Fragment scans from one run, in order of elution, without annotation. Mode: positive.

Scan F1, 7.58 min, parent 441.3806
ProductMz & Intensity [%] \\
95.090 & 58 \\
107.091 & 65 \\
109.106 & 52 \\
119.090 & 40 \\
121.105 & 49 \\
123.121 & 40 \\
133.105 & 57 \\
135.121 & 57 \\
145.105 & 23 \\
147.121 & 39 \\
149.137 & 62 \\
159.121 & 41 \\
161.137 & 67 \\
163.152 & 100 \\
165.096 & 53 \\
173.136 & 25 \\
175.152 & 58 \\
177.167 & 38 \\
187.152 & 28 \\
189.168 & 57 \\
201.168 & 43 \\
203.184 & 46 \\
215.183 & 49 \\
217.198 & 28 \\
221.194 & 35 \\
229.197 & 54 \\
247.208 & 26 \\
423.368 & 39 \\

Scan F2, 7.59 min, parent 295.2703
ProductMz & Intensity [%] \\
67.061 & 3 \\
69.077 & 2 \\
79.060 & 3 \\
81.074 & 7 \\
91.058 & 3 \\
93.075 & 4 \\
95.091 & 16 \\
96.096 & 2 \\
97.033 & 3 \\
99.050 & 2 \\
107.090 & 2 \\
109.106 & 6 \\
123.086 & 3 \\
123.121 & 3 \\
133.105 & 2 \\
135.121 & 6 \\
145.105 & 3 \\
149.136 & 3 \\
159.125 & 2 \\
161.138 & 2 \\
173.137 & 2 \\
211.171 & 2 \\
225.187 & 7 \\
239.203 & 5 \\
295.266 & 100 \\

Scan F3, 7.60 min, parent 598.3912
ProductMz & Intensity [%] \\
87.049 & 13 \\
95.091 & 9 \\
99.086 & 15 \\
103.044 & 29 \\
117.096 & 100 \\
131.075 & 29 \\
157.107 & 15 \\
166.132 & 9 \\
175.137 & 65 \\
186.128 & 9 \\
233.178 & 30 \\
303.145 & 15 \\
313.202 & 22 \\
331.213 & 11 \\
361.188 & 25 \\
371.242 & 9 \\
419.228 & 19 \\
477.268 & 21 \\
535.309 & 18 \\
536.314 & 9 \\
562.371 & 32 \\
562.875 & 22 \\
563.367 & 10 \\
569.379 & 35 \\
569.882 & 20 \\
570.385 & 10 \\
593.354 & 27 \\
594.363 & 9 \\

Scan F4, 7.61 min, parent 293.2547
ProductMz & Intensity [%] \\
67.061 & 39 \\
79.059 & 12 \\
81.076 & 88 \\
91.062 & 11 \\
93.074 & 19 \\
95.091 & 100 \\
96.095 & 12 \\
105.076 & 10 \\
107.090 & 36 \\
109.106 & 51 \\
117.074 & 10 \\
119.087 & 11 \\
121.107 & 26 \\
123.122 & 12 \\
131.092 & 18 \\
133.105 & 10 \\
135.084 & 9 \\
135.121 & 21 \\
145.106 & 11 \\
149.136 & 11 \\
151.149 & 9 \\
159.120 & 19 \\
163.154 & 17 \\
191.151 & 9 \\
211.170 & 10 \\
225.188 & 10 \\
261.223 & 13 \\
293.252 & 9 \\

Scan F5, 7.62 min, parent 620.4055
ProductMz & Intensity [%] \\
87.049 & 19 \\
103.044 & 38 \\
115.080 & 19 \\
117.096 & 100 \\
131.074 & 30 \\
157.126 & 20 \\
165.096 & 37 \\
175.138 & 69 \\
186.127 & 17 \\
233.179 & 36 \\
255.161 & 19 \\
313.201 & 25 \\
322.272 & 40 \\
331.215 & 24 \\
333.246 & 22 \\
347.168 & 40 \\
389.254 & 25 \\
405.209 & 28 \\
463.252 & 37 \\
477.989 & 23 \\
521.294 & 23 \\
540.005 & 28 \\
579.338 & 34 \\
584.391 & 32 \\
584.892 & 17 \\
591.394 & 50 \\
591.893 & 35 \\
617.435 & 29 \\

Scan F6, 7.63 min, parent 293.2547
ProductMz & Intensity [%] \\
67.060 & 26 \\
79.059 & 22 \\
81.076 & 75 \\
85.070 & 7 \\
93.075 & 18 \\
95.091 & 100 \\
105.074 & 14 \\
107.090 & 24 \\
109.105 & 54 \\
110.111 & 7 \\
119.090 & 10 \\
121.105 & 23 \\
123.122 & 15 \\
131.090 & 32 \\
132.093 & 6 \\
133.108 & 12 \\
135.122 & 26 \\
137.139 & 6 \\
145.104 & 12 \\
147.121 & 8 \\
149.137 & 22 \\
159.120 & 7 \\
161.137 & 8 \\
163.154 & 8 \\
173.136 & 11 \\
177.131 & 7 \\
187.151 & 7 \\
225.186 & 6 \\

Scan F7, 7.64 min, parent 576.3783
ProductMz & Intensity [%] \\
87.049 & 24 \\
99.085 & 24 \\
103.043 & 25 \\
108.088 & 22 \\
115.080 & 26 \\
117.097 & 100 \\
157.127 & 41 \\
161.084 & 21 \\
175.136 & 60 \\
233.178 & 21 \\
235.208 & 22 \\
253.218 & 26 \\
255.159 & 21 \\
276.068 & 33 \\
313.200 & 30 \\
317.163 & 33 \\
375.202 & 51 \\
389.250 & 24 \\
429.283 & 20 \\
433.241 & 48 \\
434.246 & 18 \\
491.287 & 49 \\
540.361 & 21 \\
547.367 & 54 \\
547.870 & 32 \\
548.368 & 19 \\
549.329 & 51 \\
573.353 & 20 \\

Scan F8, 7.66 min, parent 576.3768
ProductMz & Intensity [%] \\
87.050 & 1 \\
99.086 & 1 \\
103.044 & 3 \\
115.080 & 1 \\
117.096 & 3 \\
157.126 & 1 \\
161.088 & 1 \\
175.137 & 3 \\
233.180 & 1 \\
235.209 & 1 \\
253.221 & 1 \\
255.162 & 1 \\
276.071 & 1 \\
299.151 & 1 \\
313.203 & 1 \\
317.159 & 1 \\
331.215 & 1 \\
371.248 & 1 \\
375.201 & 3 \\
389.255 & 1 \\
433.245 & 2 \\
491.285 & 2 \\
547.367 & 3 \\
547.871 & 2 \\
549.321 & 2 \\
550.332 & 1 \\
573.356 & 1 \\
576.370 & 100 \\

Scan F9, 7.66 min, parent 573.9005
ProductMz & Intensity [%] \\
87.049 & 26 \\
103.044 & 73 \\
108.090 & 26 \\
117.097 & 100 \\
135.121 & 26 \\
157.109 & 28 \\
157.131 & 24 \\
161.084 & 29 \\
175.138 & 89 \\
179.098 & 25 \\
217.199 & 29 \\
233.178 & 41 \\
235.210 & 28 \\
253.222 & 27 \\
276.067 & 36 \\
313.202 & 28 \\
317.158 & 30 \\
331.211 & 31 \\
375.201 & 53 \\
429.286 & 27 \\
433.245 & 66 \\
434.249 & 22 \\
491.286 & 64 \\
547.365 & 67 \\
547.868 & 40 \\
549.328 & 54 \\
570.386 & 24 \\
570.889 & 24 \\

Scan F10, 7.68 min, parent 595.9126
ProductMz & Intensity [%] \\
87.050 & 31 \\
99.085 & 51 \\
103.045 & 61 \\
115.084 & 33 \\
117.097 & 92 \\
121.103 & 26 \\
131.074 & 41 \\
157.128 & 31 \\
175.135 & 100 \\
233.180 & 32 \\
311.221 & 28 \\
313.201 & 23 \\
331.209 & 25 \\
337.256 & 35 \\
361.187 & 53 \\
389.252 & 31 \\
419.229 & 49 \\
447.293 & 25 \\
462.274 & 27 \\
463.276 & 27 \\
477.265 & 49 \\
535.312 & 69 \\
569.380 & 62 \\
569.889 & 25 \\
570.387 & 24 \\
592.396 & 51 \\
593.356 & 74 \\
594.390 & 31 \\

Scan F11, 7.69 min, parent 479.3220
ProductMz & Intensity [%] \\
95.089 & 19 \\
107.093 & 14 \\
109.108 & 12 \\
121.106 & 21 \\
123.122 & 19 \\
133.104 & 15 \\
165.095 & 47 \\
175.151 & 15 \\
187.039 & 26 \\
297.080 & 23 \\
306.283 & 13 \\
315.234 & 18 \\
327.198 & 15 \\
328.200 & 14 \\
395.257 & 100 \\
396.267 & 26 \\
423.294 & 12 \\

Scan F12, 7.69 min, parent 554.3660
ProductMz & Intensity [%] \\
87.049 & 22 \\
99.086 & 41 \\
115.080 & 43 \\
117.060 & 23 \\
117.096 & 99 \\
131.077 & 34 \\
133.091 & 19 \\
175.138 & 82 \\
233.177 & 25 \\
255.162 & 27 \\
313.203 & 20 \\
314.209 & 16 \\
331.176 & 28 \\
332.192 & 20 \\
371.242 & 17 \\
389.215 & 49 \\
447.260 & 56 \\
505.301 & 56 \\
506.308 & 29 \\
525.349 & 100 \\
525.847 & 58 \\
526.354 & 32 \\
545.366 & 15 \\
551.349 & 19 \\
552.312 & 17 \\

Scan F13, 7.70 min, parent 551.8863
ProductMz & Intensity [%] \\
87.049 & 21 \\
99.085 & 19 \\
117.058 & 14 \\
117.096 & 70 \\
131.072 & 19 \\
133.091 & 16 \\
157.107 & 14 \\
175.103 & 15 \\
175.139 & 35 \\
233.181 & 33 \\
313.197 & 20 \\
331.179 & 19 \\
371.233 & 15 \\
389.215 & 13 \\
389.253 & 25 \\
429.295 & 15 \\
447.257 & 30 \\
487.320 & 13 \\
505.294 & 21 \\
505.333 & 13 \\
506.296 & 12 \\
518.347 & 17 \\
525.354 & 100 \\
525.846 & 30 \\
545.372 & 14 \\
548.873 & 22 \\
549.346 & 13 \\
549.374 & 21 \\

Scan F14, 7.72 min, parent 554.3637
ProductMz & Intensity [%] \\
87.048 & 1 \\
99.086 & 1 \\
117.059 & 2 \\
117.096 & 3 \\
131.075 & 1 \\
145.088 & 1 \\
157.126 & 1 \\
175.137 & 3 \\
233.177 & 1 \\
273.133 & 1 \\
313.205 & 1 \\
331.174 & 1 \\
331.212 & 1 \\
371.239 & 1 \\
389.215 & 3 \\
389.248 & 1 \\
429.287 & 1 \\
447.256 & 2 \\
448.265 & 1 \\
487.283 & 1 \\
487.324 & 1 \\
505.298 & 2 \\
506.308 & 1 \\
525.355 & 5 \\
525.855 & 3 \\
526.357 & 1 \\
526.868 & 1 \\
554.356 & 100 \\

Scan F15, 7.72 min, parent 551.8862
ProductMz & Intensity [%] \\
87.050 & 20 \\
99.085 & 26 \\
115.082 & 14 \\
117.060 & 29 \\
117.096 & 61 \\
131.074 & 23 \\
133.090 & 19 \\
157.126 & 15 \\
161.140 & 12 \\
174.076 & 12 \\
175.102 & 19 \\
175.138 & 56 \\
233.174 & 16 \\
255.160 & 16 \\
313.203 & 23 \\
331.173 & 30 \\
331.211 & 14 \\
389.220 & 77 \\
429.283 & 19 \\
447.258 & 78 \\
448.265 & 19 \\
505.300 & 48 \\
506.304 & 23 \\
518.344 & 20 \\
525.349 & 100 \\
525.857 & 39 \\
526.351 & 18 \\
549.365 & 14 \\

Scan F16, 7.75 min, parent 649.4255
ProductMz & Intensity [%] \\
81.038 & 1 \\
87.050 & 2 \\
99.085 & 1 \\
103.043 & 2 \\
103.079 & 3 \\
117.096 & 8 \\
131.075 & 15 \\
132.080 & 1 \\
175.135 & 3 \\
186.128 & 2 \\
189.119 & 2 \\
233.179 & 2 \\
279.232 & 1 \\
327.180 & 1 \\
331.212 & 1 \\
333.240 & 1 \\
335.258 & 7 \\
405.220 & 1 \\
611.374 & 1 \\
613.406 & 14 \\
613.906 & 7 \\
614.410 & 3 \\
620.408 & 1 \\
646.441 & 1 \\
646.477 & 2 \\
647.377 & 2 \\
647.444 & 3 \\
649.416 & 100 \\

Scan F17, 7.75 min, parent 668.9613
ProductMz & Intensity [%] \\
87.049 & 15 \\
103.042 & 12 \\
108.090 & 28 \\
117.097 & 100 \\
131.074 & 59 \\
133.090 & 17 \\
157.126 & 15 \\
175.136 & 66 \\
186.128 & 22 \\
189.116 & 10 \\
233.178 & 28 \\
277.219 & 9 \\
291.218 & 18 \\
389.255 & 11 \\
391.199 & 11 \\
623.361 & 14 \\
635.416 & 41 \\
635.920 & 30 \\
636.417 & 15 \\
642.429 & 12 \\
642.924 & 12 \\
665.440 & 31 \\
665.943 & 15 \\
666.485 & 12 \\
667.396 & 18 \\

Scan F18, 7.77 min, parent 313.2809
ProductMz & Intensity [%] \\
67.060 & 21 \\
69.076 & 21 \\
79.059 & 15 \\
81.075 & 66 \\
83.091 & 50 \\
91.060 & 20 \\
93.075 & 45 \\
95.090 & 100 \\
97.069 & 15 \\
97.106 & 31 \\
105.075 & 27 \\
107.090 & 47 \\
109.106 & 81 \\
111.085 & 20 \\
119.090 & 30 \\
121.105 & 57 \\
123.121 & 27 \\
133.105 & 48 \\
135.121 & 42 \\
137.101 & 12 \\
139.115 & 13 \\
147.121 & 45 \\
149.136 & 39 \\
161.137 & 28 \\
163.153 & 28 \\
175.152 & 22 \\
245.230 & 12 \\
263.240 & 19 \\

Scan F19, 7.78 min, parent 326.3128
ProductMz & Intensity [%] \\
62.068 & 10 \\
67.061 & 12 \\
69.076 & 13 \\
79.059 & 12 \\
81.075 & 24 \\
83.091 & 16 \\
91.060 & 4 \\
93.075 & 23 \\
95.090 & 39 \\
97.071 & 6 \\
97.105 & 15 \\
98.068 & 6 \\
107.090 & 10 \\
109.106 & 17 \\
111.086 & 6 \\
111.121 & 9 \\
121.106 & 27 \\
122.110 & 6 \\
125.101 & 6 \\
135.121 & 33 \\
149.136 & 14 \\
150.138 & 5 \\
186.223 & 4 \\
205.200 & 4 \\
247.246 & 10 \\
308.298 & 100 \\
309.284 & 80 \\
310.285 & 15 \\

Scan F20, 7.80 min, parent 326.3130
ProductMz & Intensity [%] \\
62.067 & 12 \\
67.060 & 5 \\
69.076 & 15 \\
79.060 & 12 \\
81.076 & 21 \\
83.091 & 23 \\
91.061 & 3 \\
93.075 & 20 \\
95.091 & 32 \\
97.069 & 5 \\
97.107 & 23 \\
98.066 & 5 \\
107.090 & 24 \\
109.107 & 17 \\
111.122 & 10 \\
121.106 & 38 \\
123.121 & 9 \\
135.122 & 29 \\
139.116 & 3 \\
149.137 & 12 \\
153.132 & 3 \\
247.247 & 9 \\
265.256 & 4 \\
306.282 & 4 \\
308.298 & 100 \\
309.284 & 54 \\
310.288 & 9 \\
326.310 & 19 \\

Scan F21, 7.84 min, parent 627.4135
ProductMz & Intensity [%] \\
87.049 & 25 \\
99.086 & 26 \\
103.044 & 48 \\
115.080 & 22 \\
117.096 & 100 \\
147.069 & 18 \\
157.109 & 28 \\
157.125 & 20 \\
175.138 & 49 \\
186.128 & 25 \\
205.111 & 23 \\
233.179 & 45 \\
255.159 & 22 \\
303.143 & 28 \\
313.201 & 26 \\
331.214 & 25 \\
335.189 & 18 \\
361.187 & 42 \\
389.255 & 23 \\
419.226 & 64 \\
429.284 & 16 \\
447.292 & 21 \\
477.269 & 43 \\
505.328 & 18 \\
535.309 & 39 \\
593.350 & 35 \\
598.401 & 40 \\
598.906 & 34 \\

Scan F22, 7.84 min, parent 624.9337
ProductMz & Intensity [%] \\
87.050 & 9 \\
99.085 & 9 \\
103.044 & 15 \\
115.080 & 13 \\
117.096 & 38 \\
147.068 & 6 \\
157.129 & 6 \\
175.137 & 23 \\
176.140 & 7 \\
186.130 & 6 \\
205.111 & 10 \\
233.176 & 13 \\
303.140 & 6 \\
313.197 & 8 \\
361.187 & 14 \\
389.252 & 12 \\
419.227 & 12 \\
477.270 & 14 \\
535.311 & 14 \\
536.313 & 6 \\
540.007 & 11 \\
593.353 & 15 \\
598.400 & 15 \\
598.898 & 7 \\
621.413 & 12 \\
621.466 & 6 \\
622.029 & 100 \\
623.032 & 15 \\

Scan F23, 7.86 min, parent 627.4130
ProductMz & Intensity [%] \\
81.036 & 23 \\
87.049 & 29 \\
103.044 & 64 \\
115.078 & 22 \\
117.095 & 100 \\
131.076 & 28 \\
147.069 & 20 \\
157.109 & 48 \\
172.094 & 23 \\
175.137 & 97 \\
205.113 & 22 \\
233.177 & 35 \\
255.162 & 25 \\
303.143 & 27 \\
313.204 & 46 \\
331.210 & 39 \\
335.192 & 29 \\
361.184 & 74 \\
389.255 & 43 \\
419.224 & 89 \\
429.284 & 21 \\
447.296 & 35 \\
477.267 & 44 \\
535.310 & 56 \\
593.352 & 63 \\
598.400 & 64 \\
598.901 & 48 \\
599.398 & 19 \\

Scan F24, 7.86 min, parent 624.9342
ProductMz & Intensity [%] \\
103.044 & 11 \\
115.080 & 8 \\
117.095 & 21 \\
157.107 & 7 \\
157.126 & 7 \\
175.137 & 20 \\
186.125 & 4 \\
205.111 & 6 \\
233.178 & 9 \\
263.236 & 4 \\
295.262 & 5 \\
313.200 & 8 \\
331.217 & 6 \\
361.184 & 10 \\
389.253 & 8 \\
419.226 & 9 \\
477.269 & 8 \\
478.269 & 4 \\
535.309 & 9 \\
540.003 & 14 \\
593.354 & 9 \\
598.399 & 6 \\
598.896 & 4 \\
621.421 & 17 \\
621.922 & 8 \\
622.028 & 100 \\
622.401 & 4 \\
623.032 & 17 \\

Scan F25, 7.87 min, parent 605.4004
ProductMz & Intensity [%] \\
87.050 & 20 \\
99.084 & 20 \\
103.044 & 45 \\
115.080 & 18 \\
117.096 & 70 \\
118.100 & 13 \\
157.108 & 23 \\
161.085 & 19 \\
165.095 & 100 \\
175.137 & 49 \\
233.177 & 34 \\
255.159 & 18 \\
291.223 & 13 \\
313.197 & 23 \\
317.158 & 18 \\
331.214 & 22 \\
371.242 & 19 \\
375.198 & 36 \\
376.201 & 14 \\
389.255 & 23 \\
433.244 & 45 \\
447.292 & 17 \\
491.283 & 42 \\
549.327 & 37 \\
576.390 & 60 \\
576.890 & 29 \\
577.389 & 15 \\
603.401 & 26 \\

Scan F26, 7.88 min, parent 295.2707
ProductMz & Intensity [%] \\
67.061 & 15 \\
69.076 & 13 \\
79.059 & 16 \\
81.076 & 74 \\
83.091 & 42 \\
91.059 & 34 \\
93.075 & 37 \\
95.091 & 100 \\
97.071 & 19 \\
97.106 & 22 \\
105.075 & 46 \\
107.090 & 55 \\
109.106 & 72 \\
111.122 & 13 \\
119.090 & 48 \\
121.106 & 36 \\
123.121 & 25 \\
133.106 & 70 \\
135.121 & 30 \\
137.101 & 14 \\
147.121 & 56 \\
149.136 & 22 \\
161.137 & 41 \\
163.152 & 27 \\
175.152 & 25 \\
189.167 & 16 \\
245.231 & 28 \\
263.240 & 22 \\

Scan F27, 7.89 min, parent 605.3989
ProductMz & Intensity [%] \\
81.037 & 26 \\
99.085 & 20 \\
103.043 & 71 \\
115.079 & 20 \\
117.096 & 100 \\
147.121 & 22 \\
157.110 & 36 \\
157.125 & 34 \\
161.086 & 19 \\
165.094 & 78 \\
175.137 & 83 \\
233.181 & 41 \\
313.202 & 39 \\
317.156 & 38 \\
331.210 & 40 \\
371.249 & 20 \\
375.200 & 66 \\
389.248 & 44 \\
433.242 & 76 \\
447.303 & 44 \\
487.328 & 19 \\
491.281 & 52 \\
547.357 & 19 \\
549.328 & 47 \\
576.383 & 64 \\
602.371 & 19 \\
603.329 & 22 \\
603.401 & 61 \\

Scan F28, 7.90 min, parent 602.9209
ProductMz & Intensity [%] \\
81.036 & 24 \\
87.049 & 39 \\
99.085 & 41 \\
103.044 & 100 \\
105.073 & 23 \\
115.081 & 30 \\
117.096 & 89 \\
131.077 & 32 \\
157.126 & 28 \\
161.136 & 23 \\
165.096 & 41 \\
175.136 & 70 \\
214.052 & 22 \\
233.176 & 21 \\
255.160 & 40 \\
313.203 & 38 \\
331.214 & 30 \\
371.244 & 31 \\
375.209 & 49 \\
389.255 & 37 \\
433.243 & 89 \\
491.282 & 72 \\
549.327 & 58 \\
569.384 & 21 \\
576.384 & 71 \\
599.401 & 82 \\
599.906 & 58 \\
601.399 & 27 \\

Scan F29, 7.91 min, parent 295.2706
ProductMz & Intensity [%] \\
67.060 & 18 \\
69.076 & 23 \\
79.060 & 24 \\
81.075 & 59 \\
83.092 & 46 \\
91.059 & 36 \\
93.074 & 44 \\
95.090 & 100 \\
97.106 & 32 \\
105.075 & 32 \\
107.090 & 55 \\
109.106 & 77 \\
111.085 & 17 \\
119.090 & 60 \\
121.106 & 40 \\
123.122 & 39 \\
133.105 & 72 \\
135.121 & 31 \\
137.101 & 21 \\
137.138 & 20 \\
147.121 & 34 \\
149.137 & 32 \\
161.137 & 41 \\
163.151 & 17 \\
165.132 & 20 \\
175.152 & 29 \\
245.230 & 45 \\
263.239 & 19 \\

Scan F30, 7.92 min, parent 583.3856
ProductMz & Intensity [%] \\
87.050 & 16 \\
108.089 & 17 \\
115.081 & 24 \\
117.059 & 54 \\
117.094 & 89 \\
131.075 & 31 \\
157.127 & 19 \\
175.103 & 17 \\
175.138 & 42 \\
233.176 & 35 \\
255.159 & 18 \\
301.161 & 19 \\
313.200 & 36 \\
331.179 & 19 \\
331.214 & 21 \\
371.241 & 30 \\
389.220 & 41 \\
429.252 & 16 \\
447.261 & 47 \\
447.288 & 47 \\
448.260 & 24 \\
505.298 & 44 \\
506.306 & 22 \\
554.372 & 96 \\
554.874 & 100 \\
555.376 & 21 \\
563.345 & 52 \\
564.343 & 33 \\

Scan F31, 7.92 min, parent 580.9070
ProductMz & Intensity [%] \\
59.058 & 17 \\
87.053 & 14 \\
99.086 & 46 \\
115.079 & 27 \\
117.059 & 47 \\
117.095 & 97 \\
145.093 & 16 \\
157.122 & 22 \\
175.102 & 21 \\
175.138 & 86 \\
233.178 & 45 \\
255.161 & 19 \\
313.205 & 47 \\
331.183 & 26 \\
371.243 & 20 \\
389.216 & 56 \\
389.255 & 31 \\
429.281 & 19 \\
447.257 & 76 \\
448.264 & 18 \\
505.302 & 45 \\
506.303 & 23 \\
554.371 & 95 \\
554.877 & 100 \\
555.383 & 31 \\
563.335 & 39 \\
577.387 & 27 \\
577.893 & 32 \\

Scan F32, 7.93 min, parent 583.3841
ProductMz & Intensity [%] \\
115.079 & 1 \\
117.059 & 2 \\
117.095 & 4 \\
131.075 & 1 \\
146.064 & 1 \\
157.106 & 1 \\
157.130 & 1 \\
175.137 & 2 \\
233.179 & 1 \\
255.160 & 1 \\
301.158 & 1 \\
313.202 & 2 \\
331.177 & 2 \\
331.210 & 1 \\
371.243 & 1 \\
389.218 & 3 \\
389.255 & 1 \\
429.289 & 1 \\
447.260 & 2 \\
505.300 & 2 \\
506.307 & 1 \\
547.375 & 1 \\
554.374 & 4 \\
554.876 & 3 \\
555.378 & 1 \\
555.886 & 1 \\
563.345 & 2 \\
583.377 & 100 \\

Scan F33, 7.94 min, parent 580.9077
ProductMz & Intensity [%] \\
87.050 & 37 \\
99.086 & 22 \\
117.059 & 55 \\
117.096 & 100 \\
157.111 & 22 \\
175.103 & 15 \\
175.138 & 86 \\
233.179 & 18 \\
255.161 & 17 \\
301.158 & 17 \\
313.202 & 22 \\
331.177 & 23 \\
389.216 & 45 \\
389.246 & 38 \\
447.259 & 63 \\
448.262 & 16 \\
487.331 & 15 \\
505.302 & 31 \\
506.295 & 17 \\
554.374 & 83 \\
554.878 & 64 \\
555.375 & 16 \\
555.882 & 21 \\
561.333 & 17 \\
563.339 & 33 \\
564.342 & 25 \\
577.387 & 33 \\
577.898 & 22 \\

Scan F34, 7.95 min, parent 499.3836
ProductMz & Intensity [%] \\
155.014 & 3 \\
347.257 & 3 \\
462.264 & 2 \\
479.347 & 3 \\
497.326 & 10 \\
499.378 & 100 \\

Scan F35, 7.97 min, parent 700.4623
ProductMz & Intensity [%] \\
99.084 & 19 \\
103.043 & 16 \\
115.079 & 16 \\
117.096 & 100 \\
131.073 & 26 \\
157.108 & 21 \\
157.126 & 27 \\
158.079 & 16 \\
175.138 & 89 \\
186.129 & 40 \\
207.127 & 14 \\
233.179 & 46 \\
255.162 & 18 \\
313.202 & 23 \\
331.208 & 17 \\
333.156 & 18 \\
389.251 & 28 \\
391.197 & 20 \\
447.294 & 16 \\
449.240 & 34 \\
507.285 & 25 \\
565.317 & 34 \\
566.306 & 15 \\
623.362 & 32 \\
624.361 & 15 \\
671.443 & 17 \\
671.954 & 16 \\
681.399 & 31 \\

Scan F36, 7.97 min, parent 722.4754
ProductMz & Intensity [%] \\
87.049 & 27 \\
99.085 & 20 \\
103.044 & 18 \\
108.090 & 16 \\
115.080 & 20 \\
117.095 & 100 \\
131.074 & 25 \\
157.108 & 21 \\
157.126 & 32 \\
175.137 & 67 \\
177.119 & 15 \\
186.126 & 17 \\
233.178 & 46 \\
255.161 & 23 \\
313.200 & 26 \\
319.137 & 17 \\
331.209 & 24 \\
377.179 & 21 \\
389.256 & 24 \\
435.219 & 23 \\
487.331 & 16 \\
493.261 & 22 \\
545.370 & 15 \\
551.307 & 28 \\
609.347 & 26 \\
667.388 & 33 \\
693.461 & 15 \\
693.961 & 18 \\

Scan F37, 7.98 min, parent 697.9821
ProductMz & Intensity [%] \\
87.049 & 10 \\
99.085 & 20 \\
103.045 & 15 \\
115.079 & 17 \\
117.095 & 100 \\
131.074 & 11 \\
157.109 & 23 \\
157.126 & 20 \\
166.134 & 10 \\
175.137 & 59 \\
186.127 & 16 \\
207.129 & 9 \\
233.176 & 25 \\
235.119 & 10 \\
291.221 & 17 \\
333.156 & 12 \\
389.253 & 13 \\
391.197 & 13 \\
449.235 & 14 \\
505.339 & 10 \\
565.323 & 25 \\
623.360 & 14 \\
671.443 & 15 \\
681.410 & 20 \\
682.404 & 9 \\
694.462 & 45 \\
694.963 & 11 \\
695.457 & 9 \\

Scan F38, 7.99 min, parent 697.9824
ProductMz & Intensity [%] \\
81.038 & 11 \\
87.049 & 15 \\
89.064 & 11 \\
99.085 & 12 \\
103.044 & 27 \\
108.091 & 12 \\
115.080 & 14 \\
117.095 & 100 \\
133.090 & 13 \\
157.108 & 19 \\
157.126 & 15 \\
158.079 & 10 \\
175.137 & 57 \\
186.129 & 15 \\
233.177 & 32 \\
235.120 & 14 \\
313.200 & 13 \\
333.158 & 11 \\
371.243 & 11 \\
389.255 & 14 \\
391.199 & 14 \\
449.238 & 19 \\
507.279 & 15 \\
565.321 & 21 \\
623.355 & 16 \\
671.449 & 19 \\
681.402 & 20 \\
694.462 & 43 \\

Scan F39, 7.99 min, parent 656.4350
ProductMz & Intensity [%] \\
87.048 & 20 \\
99.085 & 20 \\
103.045 & 32 \\
108.090 & 14 \\
117.095 & 100 \\
118.099 & 17 \\
131.074 & 33 \\
157.127 & 26 \\
175.137 & 75 \\
186.128 & 37 \\
233.179 & 44 \\
255.164 & 21 \\
313.200 & 16 \\
361.184 & 27 \\
371.243 & 19 \\
389.252 & 24 \\
419.224 & 33 \\
447.301 & 17 \\
477.272 & 20 \\
535.316 & 25 \\
593.350 & 26 \\
596.382 & 14 \\
620.410 & 21 \\
620.913 & 15 \\
621.414 & 21 \\
627.418 & 23 \\
627.894 & 14 \\
651.400 & 25 \\

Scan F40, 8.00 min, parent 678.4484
ProductMz & Intensity [%] \\
87.050 & 23 \\
99.086 & 22 \\
103.044 & 31 \\
108.090 & 21 \\
115.079 & 16 \\
117.096 & 100 \\
131.074 & 17 \\
133.091 & 13 \\
137.111 & 17 \\
147.068 & 13 \\
157.128 & 27 \\
175.137 & 73 \\
233.178 & 35 \\
255.161 & 13 \\
313.202 & 24 \\
347.167 & 26 \\
371.239 & 12 \\
389.251 & 29 \\
405.210 & 30 \\
429.281 & 15 \\
447.295 & 31 \\
463.249 & 27 \\
505.329 & 13 \\
521.295 & 26 \\
579.335 & 24 \\
637.375 & 42 \\
649.430 & 16 \\
675.438 & 15 \\

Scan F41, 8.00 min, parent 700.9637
ProductMz & Intensity [%] \\
87.050 & 22 \\
99.085 & 23 \\
103.044 & 24 \\
108.090 & 17 \\
117.096 & 100 \\
133.090 & 17 \\
157.107 & 42 \\
157.127 & 18 \\
175.137 & 68 \\
186.127 & 17 \\
233.179 & 36 \\
235.120 & 17 \\
255.159 & 20 \\
313.201 & 30 \\
333.155 & 15 \\
371.240 & 20 \\
389.252 & 31 \\
391.197 & 34 \\
447.300 & 17 \\
449.235 & 27 \\
507.280 & 22 \\
565.322 & 18 \\
623.358 & 37 \\
624.368 & 15 \\
671.442 & 23 \\
671.947 & 22 \\
681.403 & 35 \\
682.405 & 15 \\

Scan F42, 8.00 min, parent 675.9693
ProductMz & Intensity [%] \\
87.050 & 23 \\
99.085 & 22 \\
103.044 & 21 \\
108.090 & 20 \\
115.080 & 21 \\
117.095 & 100 \\
118.100 & 16 \\
133.090 & 17 \\
157.109 & 16 \\
157.125 & 27 \\
163.101 & 15 \\
175.136 & 75 \\
176.141 & 16 \\
186.127 & 20 \\
233.178 & 46 \\
291.219 & 28 \\
331.211 & 16 \\
347.172 & 16 \\
389.251 & 22 \\
405.208 & 18 \\
463.252 & 21 \\
505.338 & 14 \\
521.291 & 14 \\
579.335 & 23 \\
637.378 & 24 \\
649.441 & 21 \\
649.937 & 16 \\
672.453 & 27 \\

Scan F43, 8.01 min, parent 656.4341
ProductMz & Intensity [%] \\
81.037 & 1 \\
87.049 & 1 \\
99.086 & 2 \\
103.045 & 2 \\
108.090 & 1 \\
115.079 & 1 \\
117.097 & 6 \\
147.070 & 1 \\
157.113 & 1 \\
157.124 & 1 \\
175.137 & 4 \\
186.128 & 2 \\
233.178 & 2 \\
255.158 & 1 \\
313.198 & 1 \\
331.211 & 1 \\
361.185 & 2 \\
389.256 & 1 \\
419.225 & 2 \\
447.294 & 1 \\
477.270 & 3 \\
535.311 & 1 \\
593.352 & 2 \\
620.410 & 1 \\
627.422 & 2 \\
627.922 & 1 \\
651.394 & 3 \\
656.424 & 100 \\

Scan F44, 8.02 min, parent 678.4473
ProductMz & Intensity [%] \\
81.037 & 2 \\
87.049 & 1 \\
99.086 & 2 \\
103.043 & 3 \\
115.082 & 1 \\
117.096 & 7 \\
157.108 & 2 \\
157.127 & 1 \\
175.137 & 5 \\
186.127 & 2 \\
215.149 & 1 \\
233.179 & 2 \\
255.161 & 2 \\
291.220 & 1 \\
313.201 & 2 \\
331.215 & 1 \\
347.167 & 1 \\
389.254 & 1 \\
405.212 & 3 \\
447.297 & 1 \\
463.256 & 2 \\
521.300 & 2 \\
579.334 & 2 \\
637.379 & 3 \\
649.431 & 2 \\
649.932 & 1 \\
675.445 & 1 \\
678.439 & 100 \\

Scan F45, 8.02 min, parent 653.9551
ProductMz & Intensity [%] \\
87.050 & 15 \\
99.085 & 21 \\
103.044 & 26 \\
108.088 & 15 \\
115.080 & 16 \\
117.096 & 100 \\
147.069 & 23 \\
157.110 & 17 \\
157.124 & 18 \\
175.138 & 90 \\
186.126 & 19 \\
233.179 & 43 \\
255.159 & 16 \\
313.199 & 20 \\
331.212 & 16 \\
361.185 & 34 \\
389.251 & 24 \\
419.227 & 29 \\
447.297 & 18 \\
477.268 & 37 \\
535.310 & 32 \\
593.351 & 25 \\
594.355 & 14 \\
627.422 & 25 \\
627.918 & 16 \\
650.438 & 21 \\
651.399 & 44 \\
652.398 & 17 \\

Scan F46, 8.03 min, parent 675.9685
ProductMz & Intensity [%] \\
99.084 & 21 \\
103.045 & 41 \\
108.091 & 24 \\
115.081 & 27 \\
117.096 & 100 \\
133.090 & 15 \\
157.109 & 37 \\
157.127 & 41 \\
163.101 & 19 \\
175.138 & 91 \\
186.129 & 19 \\
191.098 & 15 \\
233.179 & 48 \\
255.161 & 15 \\
313.202 & 21 \\
331.215 & 28 \\
347.171 & 19 \\
389.256 & 34 \\
405.214 & 24 \\
447.297 & 21 \\
463.254 & 40 \\
505.335 & 18 \\
521.296 & 25 \\
579.339 & 29 \\
637.378 & 28 \\
649.440 & 29 \\
672.453 & 52 \\
672.954 & 25 \\

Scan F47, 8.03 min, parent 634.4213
ProductMz & Intensity [%] \\
87.049 & 1 \\
99.087 & 1 \\
103.044 & 2 \\
108.090 & 2 \\
115.080 & 2 \\
117.096 & 5 \\
131.076 & 1 \\
157.128 & 2 \\
175.138 & 6 \\
186.127 & 1 \\
233.179 & 2 \\
313.201 & 1 \\
331.216 & 1 \\
375.201 & 3 \\
389.254 & 1 \\
429.285 & 1 \\
433.245 & 2 \\
447.291 & 1 \\
487.336 & 1 \\
491.284 & 2 \\
549.325 & 3 \\
605.410 & 1 \\
605.910 & 2 \\
606.418 & 1 \\
607.368 & 2 \\
631.404 & 1 \\
631.449 & 1 \\
634.412 & 100 \\

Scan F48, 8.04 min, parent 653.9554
ProductMz & Intensity [%] \\
87.049 & 17 \\
99.086 & 33 \\
103.044 & 31 \\
115.081 & 16 \\
117.096 & 100 \\
147.070 & 17 \\
157.111 & 21 \\
157.124 & 25 \\
175.137 & 67 \\
186.127 & 20 \\
233.179 & 42 \\
291.219 & 17 \\
313.202 & 30 \\
331.209 & 20 \\
361.186 & 31 \\
389.253 & 20 \\
419.228 & 42 \\
447.295 & 18 \\
477.269 & 42 \\
505.339 & 17 \\
535.312 & 34 \\
536.313 & 15 \\
593.353 & 30 \\
627.424 & 34 \\
627.926 & 21 \\
650.435 & 19 \\
651.393 & 47 \\
652.401 & 14 \\

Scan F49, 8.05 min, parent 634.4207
ProductMz & Intensity [%] \\
87.049 & 21 \\
99.084 & 15 \\
103.044 & 43 \\
108.091 & 23 \\
115.079 & 26 \\
117.096 & 100 \\
157.107 & 15 \\
157.126 & 26 \\
161.088 & 25 \\
175.136 & 68 \\
186.129 & 29 \\
219.127 & 16 \\
233.179 & 39 \\
255.166 & 19 \\
313.199 & 17 \\
317.159 & 17 \\
331.211 & 17 \\
371.245 & 19 \\
375.200 & 24 \\
389.257 & 37 \\
433.246 & 50 \\
447.295 & 33 \\
491.286 & 29 \\
549.328 & 31 \\
605.409 & 34 \\
605.908 & 22 \\
607.369 & 43 \\
631.455 & 28 \\

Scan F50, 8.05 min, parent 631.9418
ProductMz & Intensity [%] \\
89.064 & 12 \\
99.085 & 23 \\
103.044 & 37 \\
108.090 & 23 \\
115.080 & 17 \\
117.096 & 100 \\
133.090 & 21 \\
157.108 & 21 \\
157.127 & 19 \\
161.085 & 22 \\
175.138 & 51 \\
233.179 & 26 \\
291.221 & 13 \\
313.201 & 20 \\
317.159 & 16 \\
331.212 & 13 \\
371.244 & 13 \\
375.200 & 29 \\
433.240 & 29 \\
447.293 & 11 \\
491.283 & 35 \\
549.332 & 22 \\
550.330 & 11 \\
605.410 & 25 \\
605.910 & 21 \\
607.364 & 25 \\
628.424 & 14 \\
629.436 & 21 \\

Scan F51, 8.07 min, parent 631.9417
ProductMz & Intensity [%] \\
87.050 & 18 \\
99.085 & 32 \\
103.043 & 49 \\
108.090 & 17 \\
115.081 & 13 \\
117.095 & 100 \\
133.092 & 14 \\
157.108 & 20 \\
157.126 & 27 \\
161.086 & 16 \\
175.138 & 67 \\
233.180 & 32 \\
313.202 & 25 \\
317.159 & 14 \\
331.212 & 18 \\
375.202 & 42 \\
389.252 & 28 \\
433.243 & 33 \\
491.286 & 41 \\
549.326 & 43 \\
605.406 & 47 \\
605.910 & 34 \\
606.412 & 12 \\
607.365 & 34 \\
608.367 & 14 \\
628.432 & 18 \\
629.397 & 14 \\
629.447 & 27 \\

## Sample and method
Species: Mus musculus
Instrument: impact
Material: feces
Time: day 17 post-infection
Health: Chagas disease (infected)
Extract: 50% methanol
Method: LC-MS C18 positive ESI, maXis Impact
Treatment: Trypanosoma cruzi infection (CL+Luc)
Infection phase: post
Latitude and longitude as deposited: 32.84 N, 117.26 W
